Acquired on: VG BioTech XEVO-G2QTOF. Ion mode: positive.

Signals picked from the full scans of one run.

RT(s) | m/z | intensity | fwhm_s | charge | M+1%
49 | 206.886 | 9.4e2 | 2 | - | -
57 | 382.081 | 2.8e2 | 5 | - | -
57 | 383.072 | 1.8e2 | 5 | - | -
58 | 381.080 | 2.1e3 | 5 | - | -
58 | 383.079 | 2.3e2 | 5 | - | -
65 | 233.059 | 1.3e2 | 4 | - | -
66 | 309.100 | 4.2e1 | 2 | - | -
67 | 116.013 | 8.2e1 | 1 | - | -
67 | 144.012 | 7.7e1 | 3 | - | -
67 | 308.089 | 5.0e2 | 5 | - | -
67 | 76.022 | 1.4e2 | 2 | - | -
68 | 162.025 | 2.4e2 | 1 | - | -
68 | 181.050 | 5.1e1 | 3 | - | -
68 | 179.048 | 4.0e2 | 5 | - | -
68 | 84.043 | 9.1e1 | 4 | - | -
68 | 233.053 | 8.2e1 | 6 | - | -
69 | 142.031 | 6.3e1 | 2 | - | -
69 | 162.020 | 2.5e2 | 6 | - | -
69 | 84.047 | 7.4e1 | 2 | - | -
70 | 309.093 | 5.9e1 | 3 | - | -
71 | 179.052 | 1.5e2 | 3 | - | -
75 | 179.048 | 1.8e2 | 4 | - | -
77 | 308.077 | 5.6e1 | 4 | - | -
79 | 179.046 | 2.3e2 | 3 | - | -
81 | 84.044 | 1.4e2 | 2 | - | -
81 | 309.083 | 5.6e1 | 4 | - | -
82 | 164.017 | 8.0e1 | 1 | - | -
82 | 144.011 | 1.7e2 | 4 | - | -
82 | 130.046 | 7.3e1 | 3 | - | -
83 | 162.025 | 3.6e2 | 2 | - | -
83 | 130.048 | 1.3e2 | 4 | - | -
83 | 245.058 | 1.1e2 | 3 | - | -
83 | 309.095 | 8.5e1 | 5 | - | -
83 | 179.048 | 8.3e2 | 4 | - | -
83 | 76.021 | 1.6e2 | 9 | - | -
83 | 144.006 | 6.5e1 | 3 | - | -
84 | 308.091 | 7.6e2 | 3 | - | -
84 | 233.058 | 1.8e2 | 5 | - | -
84 | 181.045 | 1.5e2 | 1 | - | -
84 | 116.015 | 1.5e2 | 3 | - | -
84 | 170.026 | 8.0e1 | 3 | - | -
84 | 130.053 | 1.3e2 | 2 | - | -
85 | 170.032 | 3.4e1 | 2 | - | -
97 | 142.123 | 1.1e2 | 3 | - | -
104 | 142.122 | 3.7e2 | 3 | - | -
104 | 111.078 | 9.2e1 | 3 | - | -
112 | 136.062 | 7.8e2 | 2 | - | -
113 | 86.096 | 2.7e2 | 4 | - | -
120 | 163.028 | 5.1e1 | 4 | - | -
120 | 135.040 | 7.9e1 | 3 | - | -
121 | 163.036 | 2.2e2 | 4 | - | -
121 | 117.034 | 8.4e1 | 4 | - | -
121 | 145.028 | 1.6e2 | 2 | - | -
128 | 271.074 | 9.4e1 | 2 | - | -
128 | 152.072 | 8.3e1 | 2 | - | -
133 | 163.037 | 1.3e2 | 2 | - | -
136 | 120.080 | 2.9e3 | 3 | - | -
136 | 103.052 | 2.0e2 | 2 | - | -
136 | 149.059 | 8.3e1 | 1 | - | -
137 | 166.085 | 5.7e2 | 2 | - | -
137 | 121.085 | 2.5e2 | 2 | - | -
137 | 93.069 | 7.8e1 | 1 | - | -
137 | 103.057 | 6.7e1 | 3 | - | -
145 | 163.037 | 1.8e2 | 1 | - | -
148 | 273.058 | 1.5e2 | 4 | - | -
149 | 517.130 | 1.5e2 | 3 | - | -
149 | 324.055 | 2.3e1 | 2 | - | -
149 | 163.038 | 2.5e2 | 4 | - | -
159 | 164.044 | 1.9e2 | 1 | - | -
161 | 135.044 | 1.5e3 | 5 | - | -
161 | 163.039 | 5.0e3 | 4 | 1 | 8
161 | 145.028 | 2.4e3 | 5 | 1 | 8
161 | 117.033 | 1.5e3 | 5 | 1 | 11
161 | 89.038 | 1.2e3 | 5 | 1 | 8
161 | 107.051 | 1.7e2 | 3 | - | -
161 | 79.054 | 1.1e2 | 4 | - | -
163 | 79.056 | 9.6e1 | 4 | - | -
165 | 145.033 | 3.1e2 | 1 | - | -
175 | 129.056 | 3.7e1 | 3 | - | -
176 | 627.161 | 2.9e2 | 3 | - | -
176 | 611.169 | 9.3e1 | 1 | - | -
176 | 465.103 | 9.2e2 | 2 | - | -
176 | 774.219 | 1.8e2 | 2 | - | -
176 | 773.198 | 2.7e2 | 1 | - | -
176 | 628.146 | 6.6e1 | 2 | - | -
176 | 303.049 | 9.8e2 | 3 | - | -
176 | 774.242 | 9.8e1 | 2 | - | -
177 | 611.157 | 1.1e2 | 1 | - | -
177 | 304.048 | 1.6e2 | 1 | - | -
177 | 773.221 | 5.4e2 | 4 | - | -
182 | 595.159 | 3.2e2 | 1 | - | -
182 | 451.116 | 1.5e2 | 4 | - | -
182 | 449.109 | 2.8e3 | 4 | - | -
182 | 611.167 | 8.8e2 | 3 | - | -
183 | 287.055 | 3.4e3 | 3 | 1 | 16
183 | 611.158 | 8.2e2 | 3 | - | -
183 | 85.025 | 6.0e1 | 3 | - | -
183 | 757.221 | 1.8e3 | 3 | 1 | 44
183 | 613.168 | 5.3e1 | 3 | - | -
183 | 758.243 | 2.5e2 | 3 | - | -
184 | 595.171 | 3.4e2 | 3 | 1 | 37
184 | 129.055 | 9.1e1 | 4 | - | -
188 | 450.111 | 6.1e2 | 5 | - | -
189 | 288.059 | 5.2e2 | 5 | - | -
189 | 129.054 | 1.5e2 | 2 | - | -
189 | 595.151 | 1.4e2 | 5 | - | -
189 | 759.217 | 1.1e2 | 7 | - | -
189 | 85.025 | 7.9e1 | 2 | - | -
189 | 611.161 | 7.2e2 | 2 | - | -
190 | 71.050 | 2.2e1 | 1 | - | -
190 | 758.225 | 4.5e2 | 6 | - | -
190 | 147.068 | 2.3e1 | 5 | - | -
191 | 611.148 | 2.9e2 | 2 | - | -
191 | 612.169 | 1.2e2 | 2 | - | -
193 | 177.054 | 5.5e2 | 4 | - | -
193 | 117.033 | 2.1e2 | 4 | - | -
193 | 149.060 | 5.4e1 | 3 | - | -
193 | 89.036 | 1.3e2 | 2 | - | -
193 | 145.028 | 7.1e2 | 4 | - | -
194 | 89.039 | 1.0e2 | 5 | - | -
197 | 177.058 | 1.3e2 | 2 | - | -
197 | 178.055 | 4.8e1 | 4 | - | -
201 | 145.030 | 5.9e1 | 3 | - | -
210 | 236.183 | 1.7e2 | 1 | - | -
211 | 87.102 | 6.0e1 | 1 | - | -
211 | 58.066 | 2.9e1 | 1 | - | -
211 | 235.181 | 1.7e3 | 3 | - | -
211 | 86.096 | 1.4e3 | 3 | - | -
211 | 87.096 | 1.1e2 | 2 | - | -
212 | 236.185 | 3.4e2 | 2 | - | -
212 | 87.101 | 1.2e2 | 1 | - | -
227 | 433.137 | 1.2e2 | 2 | - | -
234 | 147.065 | 1.2e2 | 2 | - | -
234 | 612.163 | 2.5e2 | 2 | - | -
234 | 303.050 | 6.2e3 | 4 | 1 | 13
235 | 465.107 | 7.5e2 | 4 | - | -
235 | 129.054 | 1.6e2 | 3 | - | -
237 | 304.045 | 2.4e2 | 2 | - | -
246 | 288.049 | 1.5e2 | 3 | - | -
247 | 287.055 | 1.8e3 | 4 | - | -
247 | 450.103 | 2.7e1 | 4 | - | -
251 | 449.098 | 4.1e2 | 2 | - | -
251 | 595.186 | 1.9e2 | 5 | 1 | 48
251 | 129.053 | 1.7e2 | 2 | - | -
251 | 449.133 | 9.3e1 | 3 | - | -
251 | 71.050 | 7.4e1 | 2 | - | -
251 | 449.113 | 6.2e2 | 1 | - | -
251 | 85.028 | 1.8e2 | 2 | - | -
251 | 145.049 | 5.9e1 | 2 | - | -
251 | 287.055 | 5.1e3 | 5 | 1 | 14
252 | 595.165 | 6.5e2 | 5 | 1 | 39
252 | 288.055 | 5.5e2 | 3 | - | -
252 | 451.112 | 7.4e1 | 1 | - | -
252 | 449.104 | 5.2e2 | 3 | - | -
253 | 450.128 | 4.5e1 | 5 | - | -
271 | 135.116 | 4.1e1 | 3 | - | -
271 | 175.147 | 4.1e1 | 3 | - | -
277 | 608.306 | 7.4e1 | 4 | - | -
278 | 123.080 | 2.2e1 | 2 | - | -
278 | 404.192 | 8.8e1 | 1 | - | -
278 | 265.154 | 6.9e1 | 1 | - | -
291 | 211.175 | 9.1e1 | 3 | - | -
291 | 119.087 | 6.1e1 | 3 | - | -
292 | 193.154 | 2.5e2 | 2 | - | -
292 | 135.112 | 9.1e1 | 3 | - | -
292 | 212.176 | 5.5e1 | 2 | - | -
293 | 211.166 | 1.7e2 | 3 | - | -
293 | 135.118 | 1.5e2 | 4 | - | -
294 | 193.162 | 8.3e1 | 2 | - | -
297 | 792.314 | 1.1e2 | 2 | - | -
297 | 145.060 | 1.1e2 | 4 | - | -
299 | 810.364 | 7.1e2 | 4 | - | -
299 | 811.340 | 5.2e2 | 3 | 1 | 32
300 | 792.340 | 2.3e2 | 4 | - | -
300 | 477.203 | 4.1e1 | 3 | - | -
302 | 753.332 | 2.4e2 | 3 | - | -
314 | 422.201 | 8.0e2 | 2 | 1 | 18
314 | 608.289 | 7.5e2 | 2 | - | -
314 | 266.156 | 4.3e1 | 2 | - | -
314 | 173.103 | 3.5e1 | 2 | - | -
315 | 422.193 | 5.5e2 | 2 | - | -
315 | 122.027 | 2.9e2 | 2 | - | -
315 | 301.188 | 1.7e2 | 2 | - | -
315 | 590.281 | 4.8e2 | 2 | 1 | 57
315 | 169.086 | 3.3e2 | 3 | - | -
315 | 283.164 | 1.8e2 | 6 | - | -
315 | 265.160 | 6.6e1 | 8 | - | -
316 | 794.339 | 2.3e3 | 3 | - | -
317 | 794.361 | 2.7e3 | 3 | 1 | 52
317 | 179.046 | 2.5e2 | 3 | - | -
317 | 274.099 | 9.8e1 | 5 | - | -
317 | 255.171 | 3.5e1 | 6 | - | -
319 | 145.054 | 7.2e1 | 1 | - | -
320 | 777.372 | 1.5e2 | 4 | - | -
322 | 720.328 | 2.1e2 | 2 | - | -
322 | 590.267 | 3.6e1 | 3 | - | -
322 | 737.333 | 1.8e3 | 1 | 1 | 40
323 | 719.325 | 4.5e2 | 3 | - | -
323 | 738.356 | 2.8e2 | 3 | - | -
323 | 251.064 | 7.6e1 | 2 | - | -
